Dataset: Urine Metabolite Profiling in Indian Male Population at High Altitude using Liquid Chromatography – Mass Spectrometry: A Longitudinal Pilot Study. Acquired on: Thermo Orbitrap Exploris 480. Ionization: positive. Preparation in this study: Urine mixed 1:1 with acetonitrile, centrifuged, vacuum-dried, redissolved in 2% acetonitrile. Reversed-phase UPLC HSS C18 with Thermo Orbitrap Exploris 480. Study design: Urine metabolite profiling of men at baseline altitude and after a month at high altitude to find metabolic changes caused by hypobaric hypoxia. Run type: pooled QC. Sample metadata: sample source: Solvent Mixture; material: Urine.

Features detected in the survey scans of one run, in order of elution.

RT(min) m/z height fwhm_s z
5.51 149.023 3.9e6 6 -
5.51 362.218 3.9e6 5 -
5.51 379.100 3.7e6 4 -
5.51 342.191 3.3e6 10 -
5.51 550.232 2.9e6 4 -
5.51 259.118 2.7e6 10 -
5.53 287.160 1.5e7 6 1
5.53 121.028 9.6e6 5 -
5.53 290.196 8.8e6 5 -
5.53 326.196 7.9e6 10 -
5.53 161.096 6.2e6 10 -
5.53 458.578 4.7e6 4 -
5.53 316.176 4.3e6 5 -
5.53 250.111 4.2e6 9 -
5.53 326.171 3.0e6 8 -
5.53 232.100 2.4e6 6 -
5.54 339.167 1.0e7 4 -
5.54 622.292 6.4e6 4 -
5.54 378.176 6.2e6 7 1
5.54 383.170 5.2e6 6 -
5.54 304.122 5.2e6 5 -
5.54 251.085 5.0e6 4 -
5.54 423.163 4.6e6 6 1
5.54 687.363 3.7e6 4 -
5.54 196.061 3.6e6 6 -
5.54 262.129 3.6e6 5 -
5.54 362.200 3.5e6 4 -
5.54 234.058 3.3e6 4 -
5.54 379.160 3.3e6 5 -
5.54 514.240 3.2e6 5 -
5.54 163.112 3.2e6 7 -
5.54 202.108 2.7e6 5 -
5.54 226.090 2.5e6 8 -
5.54 225.149 2.4e6 8 -
5.54 161.133 2.3e6 4 -
5.56 149.096 7.9e6 7 1
5.56 260.059 4.6e6 4 -
5.56 341.135 3.6e6 4 -
5.56 249.116 2.8e6 6 -
5.56 244.097 2.8e6 4 -
5.56 360.111 2.6e6 4 -
5.56 332.153 2.5e6 10 1
5.56 335.170 2.4e6 5 -
5.58 374.200 1.5e7 4 1
5.58 344.171 1.4e7 6 1
5.58 346.223 1.3e7 4 1
5.58 388.124 1.2e7 5 1
5.58 328.103 1.1e7 5 -
5.58 152.071 7.8e6 6 1
5.58 185.117 7.6e6 7 -
5.58 119.049 7.5e6 5 -
5.58 368.156 7.1e6 6 -
5.58 200.107 5.0e6 4 -
5.58 235.169 4.7e6 5 -
5.58 431.130 4.3e6 5 -
5.58 277.118 4.3e6 5 -
5.58 217.159 4.2e6 5 -
5.58 195.065 3.9e6 9 -
5.58 356.189 3.7e6 5 -
5.58 360.202 3.7e6 4 -
5.58 294.145 3.5e6 5 -
5.58 371.098 2.6e6 4 -
5.58 325.176 2.5e6 5 -
5.58 448.145 2.3e6 4 -
5.59 347.124 1.3e7 4 1
5.59 248.165 8.9e6 4 -
5.59 194.081 8.4e6 5 -
5.59 241.107 5.9e6 11 -
5.59 247.111 4.7e6 5 -
5.59 320.116 4.3e6 5 -
5.59 325.140 3.7e6 4 -
5.59 328.197 2.9e6 4 -
5.59 297.088 2.4e6 5 -
5.59 554.224 2.3e6 5 -
5.61 116.071 1.5e7 6 -
5.61 416.213 1.5e7 5 1
5.61 160.133 1.1e7 5 -
5.61 462.234 9.6e6 5 1
5.61 420.151 9.3e6 5 -
5.61 239.139 7.5e6 9 1
5.61 427.197 7.3e6 5 1
5.61 233.154 6.8e6 5 -
5.61 390.176 6.0e6 5 -
5.61 114.128 3.8e6 5 -
5.61 195.102 3.6e6 6 -
5.61 276.144 3.5e6 8 -
5.61 119.086 3.1e6 10 -
5.61 312.181 3.1e6 9 -
5.61 354.191 2.3e6 4 -
5.63 304.212 1.3e7 5 1
5.63 420.187 9.5e6 13 1
5.63 145.028 6.9e6 4 -
5.63 147.081 5.1e6 6 -
5.63 358.150 4.9e6 8 -
5.63 222.113 4.9e6 4 -
5.63 181.086 4.9e6 7 -
5.63 186.055 4.4e6 4 -
5.63 565.200 4.0e6 4 2
5.63 417.151 3.7e6 4 -
5.63 362.218 3.7e6 4 -
5.63 730.255 3.5e6 4 -
5.63 403.160 3.1e6 6 -
5.63 401.156 2.9e6 7 1
5.63 286.165 2.4e6 8 -
5.64 416.156 1.6e7 4 1
5.64 404.156 1.2e7 5 1
5.64 459.161 8.0e6 5 -
5.64 297.181 4.4e6 5 -
5.66 322.132 8.2e6 5 -
5.66 346.198 7.0e6 4 -
5.66 197.081 5.4e6 6 -
5.66 433.146 5.4e6 5 -
5.66 280.155 4.8e6 4 -
5.66 394.171 4.2e6 10 -
5.66 179.070 3.9e6 12 -
5.66 352.161 3.7e6 5 -
5.66 195.113 3.5e6 5 -
5.66 341.244 3.2e6 4 -
5.67 317.171 1.9e7 5 1
5.67 245.150 1.8e7 5 1
5.67 403.197 9.4e6 5 1
5.67 329.171 4.9e6 5 1
5.67 300.181 4.8e6 5 -
5.67 461.142 2.5e6 4 -
5.69 301.085 1.4e7 4 -
5.69 350.087 8.3e6 5 1
5.69 251.139 6.3e6 5 -
5.69 174.113 5.4e6 5 -
5.69 128.107 5.0e6 5 -
5.69 267.134 4.9e6 6 -
5.69 323.110 4.2e6 5 -
5.69 316.122 4.1e6 5 -
5.69 474.198 3.2e6 7 -
5.69 439.193 2.6e6 4 -
5.69 263.095 2.5e6 12 -
5.71 379.160 1.3e7 5 1
5.71 318.137 1.2e7 5 1
5.71 343.139 9.3e6 5 -
5.71 211.133 6.9e6 10 1
5.71 203.128 6.5e6 6 -
5.71 327.155 5.5e6 5 -
5.71 401.142 4.5e6 6 -
5.71 320.117 4.3e6 4 -
5.71 297.145 3.9e6 6 -
5.71 259.100 3.9e6 5 -
5.71 327.228 3.8e6 5 1
5.71 237.124 3.5e6 5 -
5.71 319.127 2.8e6 4 -
5.71 175.123 2.6e6 5 -
5.72 168.102 7.5e6 5 -
5.72 186.113 7.1e6 5 -
5.72 407.221 6.9e6 4 -
5.72 387.165 6.7e6 8 1
5.72 417.189 5.5e6 5 -
5.72 290.196 2.4e6 6 -
5.74 446.260 1.7e7 5 -
5.74 225.112 1.5e7 6 1
5.74 261.133 1.2e7 5 -
5.74 130.065 8.8e6 4 -
5.74 283.115 8.2e6 5 -
5.74 433.266 7.4e6 4 -
5.74 326.111 6.3e6 5 -
5.74 342.191 4.9e6 10 -
5.74 306.064 4.1e6 7 -
5.74 306.191 4.1e6 5 -
5.74 286.119 4.0e6 5 -
5.74 287.103 4.0e6 5 -
5.74 372.202 3.6e6 5 -
5.74 305.127 3.5e6 4 -
5.74 231.113 3.2e6 5 -
5.74 162.055 3.0e6 6 -
5.74 158.060 2.8e6 5 -
5.74 267.120 2.5e6 7 -
5.74 181.122 2.4e6 6 -
5.74 385.186 2.4e6 5 -
5.76 330.119 9.6e6 5 -
5.76 308.153 9.0e6 5 -
5.76 344.207 8.3e6 7 1
5.76 465.208 4.8e6 6 -
5.76 405.176 4.7e6 6 -
5.76 531.255 4.5e6 4 -
5.76 154.086 3.9e6 4 -
5.76 478.208 3.8e6 4 -
5.76 290.106 3.5e6 5 -
5.76 427.158 3.2e6 9 -
5.76 420.223 2.9e6 19 -
5.77 194.190 7.7e6 4 -
5.77 434.166 6.0e6 5 -
5.77 324.108 5.9e6 5 -
5.77 369.082 5.7e6 4 -
5.77 232.118 5.3e6 5 -
5.77 223.097 5.1e6 5 -
5.77 386.145 4.8e6 5 -
5.77 369.118 4.4e6 5 -
5.77 126.091 3.8e6 6 -
5.77 376.179 3.7e6 4 1
5.77 401.181 3.6e6 6 -
5.77 207.138 3.4e6 6 -
5.77 281.100 3.2e6 5 -
5.77 276.144 2.7e6 6 -
5.79 436.182 1.0e7 6 1
5.79 560.180 4.8e6 8 -
5.79 479.187 4.1e6 5 -
5.79 288.181 3.4e6 6 -
5.79 261.145 3.3e6 4 -
5.79 388.124 3.1e6 8 -
5.79 250.111 3.0e6 7 -
5.79 193.086 2.6e6 7 -
5.80 418.135 8.8e6 4 -
5.80 574.159 7.6e6 4 -
5.80 350.087 6.7e6 5 -
5.80 284.149 4.2e6 5 -
5.80 461.141 3.4e6 6 -
5.80 403.160 2.9e6 7 -
5.80 303.155 2.8e6 6 -
5.82 228.123 1.3e7 5 1
5.82 267.132 1.2e7 5 -
5.82 129.066 1.1e7 5 -
5.82 433.182 7.6e6 8 1
5.82 147.077 6.8e6 5 -
5.82 227.139 6.4e6 5 -
5.82 255.134 3.5e6 6 -
5.82 259.100 3.2e6 4 -
5.82 434.202 2.3e6 6 -
5.82 264.090 2.3e6 6 -
5.82 358.209 2.3e6 4 -
5.84 460.239 1.2e7 4 -
5.84 304.122 6.7e6 4 -
5.84 248.186 5.9e6 5 -
5.84 404.156 4.7e6 4 -
5.84 390.158 3.7e6 6 1
5.84 160.076 3.0e6 5 -
5.84 389.217 2.4e6 4 -
5.84 200.128 2.3e6 6 -
5.85 407.221 1.2e7 5 1
5.85 388.161 1.1e7 4 -
5.85 346.223 8.4e6 8 -
5.85 466.230 6.2e6 5 1
5.85 464.250 6.1e6 5 1
5.85 390.176 4.7e6 10 -
5.85 431.167 4.3e6 4 -
5.85 192.066 3.6e6 6 -
5.85 230.150 3.4e6 4 -
5.85 314.142 2.8e6 5 -
5.87 197.117 9.2e6 5 -
5.87 380.192 6.2e6 6 -
5.87 269.138 4.0e6 19 -
5.87 334.132 3.3e6 7 -
5.87 146.060 3.0e6 5 -
5.87 410.191 2.7e6 9 -
5.89 313.176 1.1e7 4 -
5.89 258.170 9.8e6 4 -
5.89 374.200 9.3e6 4 -
5.89 550.251 6.3e6 4 -
5.89 235.169 6.3e6 4 -
5.89 436.218 5.2e6 5 -
5.89 164.038 5.0e6 5 -
5.89 194.081 4.6e6 5 -
5.89 262.111 4.0e6 5 -
5.89 439.219 3.7e6 5 -
5.89 304.176 3.3e6 7 -
5.89 264.127 2.9e6 4 -
5.89 262.147 2.9e6 4 -
5.89 479.224 2.9e6 4 -
5.89 327.155 2.6e6 5 -
5.89 168.066 2.6e6 5 -
5.89 233.117 2.6e6 19 -
5.89 367.223 2.5e6 6 -
5.89 373.113 2.5e6 4 -
5.89 332.116 2.5e6 9 -
5.90 149.096 2.0e7 4 -
5.90 203.128 1.5e7 4 1
5.90 185.117 1.3e7 6 1
5.90 184.097 1.2e7 5 -
5.90 281.113 1.2e7 4 1
5.90 296.149 8.2e6 6 1
5.90 189.091 6.0e6 5 -
5.90 109.065 5.9e6 6 -
5.90 121.101 5.6e6 5 -
5.90 430.226 5.5e6 4 1
5.90 107.086 5.0e6 6 -
5.90 179.107 3.9e6 8 -
5.90 448.237 3.0e6 7 -
5.90 443.196 2.6e6 5 -
5.90 352.103 2.5e6 10 -
5.90 244.118 2.4e6 6 -
5.92 280.122 1.3e7 5 -
5.92 306.191 9.3e6 5 1
5.92 207.102 8.9e6 5 1
5.92 322.132 8.6e6 4 -
5.92 302.150 8.3e6 5 -
5.92 238.108 4.7e6 6 -
5.92 161.096 4.3e6 8 -
5.92 232.155 3.0e6 4 -
5.92 306.137 2.8e6 5 -
5.92 214.144 2.5e6 6 -
5.92 211.144 2.4e6 5 -
5.93 278.160 2.1e7 5 1
5.93 225.112 2.0e7 7 1
5.93 318.228 1.4e7 5 1
5.93 428.211 1.0e7 5 1
5.93 409.186 8.5e6 4 -
5.93 227.128 7.8e6 8 1
5.93 462.234 7.6e6 10 1
5.93 229.144 7.1e6 6 -
5.93 446.221 6.5e6 4 -
5.93 427.197 6.0e6 10 1
5.93 247.154 5.7e6 5 -
5.93 214.108 2.6e6 6 -
5.95 297.145 1.9e7 4 1
5.95 199.097 1.8e7 6 1
5.95 490.286 1.7e7 4 -
5.95 239.089 8.9e6 5 -
5.95 232.118 7.2e6 5 -
5.95 616.225 6.1e6 5 -
5.95 320.153 4.6e6 5 -
5.95 248.092 4.6e6 5 -
5.95 330.137 4.4e6 6 -
5.95 217.107 3.8e6 6 -
5.95 447.224 3.6e6 4 -
5.95 155.070 3.0e6 6 -
5.95 141.091 3.0e6 6 -
5.95 360.192 3.0e6 5 -
5.95 123.081 2.9e6 7 -
5.95 288.084 2.8e6 4 -
5.95 495.242 2.7e6 4 -
5.95 249.116 2.6e6 4 -
5.95 148.061 2.3e6 4 -
5.97 265.111 1.0e7 8 1
5.97 440.101 1.0e7 5 -
5.97 251.103 6.3e6 5 -
5.97 314.196 5.3e6 5 -
5.97 323.124 5.1e6 6 -
5.97 451.164 3.0e6 4 -
5.97 374.217 2.7e6 5 -
5.97 236.092 2.6e6 13 -
5.98 374.200 2.0e7 5 1
5.98 172.097 1.2e7 4 -
5.98 431.098 8.1e6 4 1
5.98 354.191 6.3e6 4 -
5.98 401.181 4.6e6 8 1
5.98 315.192 4.5e6 6 -
5.98 314.117 3.8e6 4 -
5.98 388.143 3.3e6 5 -
5.98 180.102 3.2e6 5 -
5.98 157.122 2.6e6 7 -
5.98 130.065 2.3e6 11 -
6.00 235.169 1.3e7 5 1
6.00 431.192 9.3e6 5 -
6.00 217.159 8.3e6 7 1
6.00 155.107 5.1e6 7 -
6.00 208.097 5.0e6 6 -
6.00 223.094 3.0e6 6 -
6.00 338.196 2.7e6 4 -
6.00 289.122 2.7e6 4 -
6.02 201.112 1.4e7 7 1
6.02 520.239 1.3e7 5 1
6.02 503.213 1.1e7 5 -
6.02 327.180 5.7e6 5 -
6.02 279.134 4.3e6 5 -
6.02 418.171 3.6e6 6 -
6.02 277.111 3.1e6 11 -
6.02 448.182 2.9e6 4 -
6.02 426.195 2.8e6 4 -
6.02 291.159 2.7e6 6 -
6.02 413.211 2.6e6 4 -
6.02 746.286 2.5e6 3 -
6.03 202.086 1.5e7 4 -
6.03 394.171 1.1e7 6 1
6.03 504.265 9.3e6 4 -
6.03 300.090 9.0e6 5 1
6.03 355.114 6.3e6 5 -
6.03 338.087 6.1e6 5 -
6.03 261.116 6.0e6 4 -
6.03 360.069 5.1e6 5 -
6.03 118.065 5.0e6 5 -
6.03 489.234 4.1e6 4 -
6.03 147.044 3.1e6 5 -
6.03 144.044 2.8e6 4 -
6.03 160.076 2.7e6 5 -
6.03 256.118 2.7e6 7 -
6.03 362.200 2.7e6 5 -
6.03 422.239 2.6e6 10 -
6.05 333.210 1.8e7 5 1
6.05 186.113 1.2e7 5 -
6.05 388.179 9.3e6 5 1
6.05 344.207 8.9e6 6 1
6.05 254.103 7.4e6 6 1
6.05 574.159 5.7e6 5 -
6.05 478.229 5.3e6 6 1
6.05 196.061 3.7e6 5 -
6.05 393.239 3.2e6 6 -
6.05 382.132 3.2e6 4 -
6.05 739.624 2.8e6 5 -
6.05 400.143 2.7e6 5 -
6.06 329.171 1.7e7 5 1
6.06 431.221 1.4e7 5 1
6.06 216.160 1.3e7 5 -
6.06 162.058 5.8e6 4 -
6.06 183.186 5.5e6 5 -
